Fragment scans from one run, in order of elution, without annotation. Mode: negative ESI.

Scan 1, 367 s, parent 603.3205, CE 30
**25-100%** 97.066 119.050 133.827 159.066 199.247

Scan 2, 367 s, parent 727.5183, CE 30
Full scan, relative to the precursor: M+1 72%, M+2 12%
**25-100%** 359.154 427.216 443.247
**0-25%** 94.100 219.113 283.264 356.777 472.751 722.582

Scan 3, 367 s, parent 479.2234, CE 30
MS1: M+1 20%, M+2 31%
**25-100%** 57.035 89.037 132.832 410.852

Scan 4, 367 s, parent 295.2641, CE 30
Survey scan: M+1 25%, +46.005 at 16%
**25-100%** 295.264
**0-25%** 213.150

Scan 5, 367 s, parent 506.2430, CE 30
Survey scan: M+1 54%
**25-100%** 61.988
**0-25%** 112.856 143.848 344.341

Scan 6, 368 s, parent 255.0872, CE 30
**25-100%** 87.009 255.089

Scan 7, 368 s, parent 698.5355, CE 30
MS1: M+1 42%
**25-100%** 698.537
**0-25%** 74.025 113.062 551.042 581.213

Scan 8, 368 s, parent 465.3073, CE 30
**25-100%** 59.014 218.951 270.128 276.877

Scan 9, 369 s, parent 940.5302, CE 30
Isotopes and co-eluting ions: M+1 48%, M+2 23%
**25-100%** 141.017
**0-25%** 118.073 164.471 343.381

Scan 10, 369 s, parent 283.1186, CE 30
**25-100%** 283.264
**0-25%** 283.184 283.199 283.330 283.346

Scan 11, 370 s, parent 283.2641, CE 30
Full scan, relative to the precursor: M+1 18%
**25-100%** 283.264
**0-25%** 283.183 283.198 283.330 283.346

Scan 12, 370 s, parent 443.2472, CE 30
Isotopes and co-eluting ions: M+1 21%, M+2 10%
**25-100%** 359.154 427.216
**0-25%** 443.248

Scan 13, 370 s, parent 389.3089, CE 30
**25-100%** 59.014
**0-25%** 67.541 105.205 112.290 113.061 301.043

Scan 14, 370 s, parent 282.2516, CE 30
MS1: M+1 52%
**25-100%** 282.252
**0-25%** 55.548 56.933 63.589 115.819 119.353 167.869 216.629

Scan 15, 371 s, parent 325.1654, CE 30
**25-100%** 57.051 135.986

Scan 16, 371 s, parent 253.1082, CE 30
**25-100%** 209.155
**0-25%** 74.950 180.007 183.077 250.307

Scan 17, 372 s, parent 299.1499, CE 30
**25-100%** 59.014 86.868 87.009 131.871 188.189 217.004 229.075 281.211 299.148

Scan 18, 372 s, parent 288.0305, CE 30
**25-100%** 59.014
**0-25%** 185.963 203.973 227.974 228.980

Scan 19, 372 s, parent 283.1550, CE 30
**25-100%** 283.264
**0-25%** 283.183 283.199 283.330 283.346

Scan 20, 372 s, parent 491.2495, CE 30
**25-100%** 53.127 54.256 59.014 347.895 399.614

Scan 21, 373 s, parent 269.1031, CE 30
**25-100%** 66.995 87.112 143.072 258.154

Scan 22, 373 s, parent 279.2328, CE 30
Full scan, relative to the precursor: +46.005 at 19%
**25-100%** 279.232
**0-25%** 55.008

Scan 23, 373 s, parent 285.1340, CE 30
**25-100%** 284.268 285.271
**0-25%** 284.186 284.331 284.351 285.205

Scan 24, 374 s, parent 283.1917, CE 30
**25-100%** 283.264
**0-25%** 283.183 283.199 283.347

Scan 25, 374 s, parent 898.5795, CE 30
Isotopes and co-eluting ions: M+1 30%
**25-100%** 113.097 281.248 317.213
**0-25%** 218.790 283.261 295.895 478.033

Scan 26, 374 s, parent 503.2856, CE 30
**25-100%** 59.014 98.996 122.472 173.047

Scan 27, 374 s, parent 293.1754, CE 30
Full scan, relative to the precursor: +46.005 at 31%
**25-100%** 193.160 224.211 249.186 293.179

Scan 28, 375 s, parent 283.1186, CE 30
**25-100%** 283.264
**0-25%** 283.183 283.198 283.329 283.346

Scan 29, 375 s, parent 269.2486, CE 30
**25-100%** 269.250
**0-25%** 59.014 67.079 99.044

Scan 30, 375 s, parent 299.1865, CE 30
**25-100%** 59.014 87.009 217.003 299.188

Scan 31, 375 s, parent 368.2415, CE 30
**25-100%** 61.988
**0-25%** 59.846 71.674 153.848 163.198 184.467 214.700

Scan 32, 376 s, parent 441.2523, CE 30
**25-100%** 441.253
**0-25%** 59.014 79.963 281.744 283.263 342.101

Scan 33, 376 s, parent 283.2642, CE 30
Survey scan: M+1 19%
**25-100%** 283.264
**0-25%** 283.183 283.198 283.329 283.346

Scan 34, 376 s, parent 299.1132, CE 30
**25-100%** 59.014 87.009 113.062 119.988 154.099 252.758 299.113

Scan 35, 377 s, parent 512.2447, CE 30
**25-100%** 59.014 61.988 283.264
**0-25%** 222.151 276.961 353.731 452.221 512.252

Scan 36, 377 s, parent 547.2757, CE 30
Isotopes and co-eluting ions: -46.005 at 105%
**25-100%** 59.014 65.886 98.975 99.045 379.196 390.347

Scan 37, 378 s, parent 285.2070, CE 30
**25-100%** 59.014 285.205

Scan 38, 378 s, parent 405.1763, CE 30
**25-100%** 59.014 68.594
**0-25%** 51.128 53.184 58.626 127.627 185.959 196.516

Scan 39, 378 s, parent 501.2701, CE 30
**25-100%** 59.014 87.009 101.100 113.061 226.020 283.265 351.155

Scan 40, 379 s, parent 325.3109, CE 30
**25-100%** 325.314
**0-25%** 108.903 139.077 184.235

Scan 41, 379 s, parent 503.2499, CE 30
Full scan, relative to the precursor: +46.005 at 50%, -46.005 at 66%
**25-100%** 59.014 61.988 64.038 73.040

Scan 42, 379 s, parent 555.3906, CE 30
**25-100%** 61.988 66.769 97.601 210.772 228.695 283.266

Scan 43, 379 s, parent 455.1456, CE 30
**25-100%** 59.014 423.158
**0-25%** 76.868 85.722 97.067 226.490

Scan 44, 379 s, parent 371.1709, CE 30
**25-100%** 59.014 86.977 87.009 97.127 143.071 167.982 225.958 300.888 307.888

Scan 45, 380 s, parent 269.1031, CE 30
**25-100%** 50.948 80.918 143.071 217.225

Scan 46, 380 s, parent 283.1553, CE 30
**25-100%** 283.264
**0-25%** 283.347

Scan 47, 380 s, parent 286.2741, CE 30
**25-100%** 59.014 286.274
**0-25%** 59.862 110.432 112.457 175.745 233.392

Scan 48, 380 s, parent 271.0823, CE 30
**25-100%** 59.014 71.928 73.030 87.009 97.067 227.128

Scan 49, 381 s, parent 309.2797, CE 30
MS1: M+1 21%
**25-100%** 309.280
**0-25%** 309.183 309.375

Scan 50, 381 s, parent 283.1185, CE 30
**25-100%** 283.264
**0-25%** 283.329 283.347

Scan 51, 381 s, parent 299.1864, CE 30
**25-100%** 57.035 59.014 87.009 113.061 217.004 299.189
**0-25%** 189.177

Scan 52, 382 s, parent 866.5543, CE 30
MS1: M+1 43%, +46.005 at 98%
**25-100%** 100.836 229.692 267.234 792.515

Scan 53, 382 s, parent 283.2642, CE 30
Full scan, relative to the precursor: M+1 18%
**25-100%** 283.264
**0-25%** 283.183 283.330 283.347

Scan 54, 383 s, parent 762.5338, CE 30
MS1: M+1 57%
**25-100%** 762.535
**0-25%** 174.172 297.146 653.700

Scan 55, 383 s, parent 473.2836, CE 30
**25-100%** 59.014 473.283
**0-25%** 78.168 201.240

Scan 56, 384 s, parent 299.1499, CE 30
**25-100%** 59.014 72.896 87.009 97.066 99.046 143.072 217.004 299.148

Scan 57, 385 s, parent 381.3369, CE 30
**25-100%** 217.003 381.342
**0-25%** 56.059 59.014 67.067 329.920 358.359 367.031

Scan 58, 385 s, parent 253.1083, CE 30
**25-100%** 209.155
**0-25%** 201.222

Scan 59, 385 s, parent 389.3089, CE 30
**25-100%** 59.014
**0-25%** 77.103 87.009 306.890

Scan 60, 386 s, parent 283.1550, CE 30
**25-100%** 283.264
**0-25%** 283.184 283.199 283.347

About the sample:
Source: Caenorhabditis elegans
Mass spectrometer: Thermo Orbitrap ID-X Tribrid
Genotype: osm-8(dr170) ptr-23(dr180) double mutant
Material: whole worms (day 1 adults)
Method: negative mode lipidomics, C18
Medium: NGM plates with OP50, 51 mM NaCl
Time: day 1 adult
Sample: sample source: C.Elegans tissue
Title: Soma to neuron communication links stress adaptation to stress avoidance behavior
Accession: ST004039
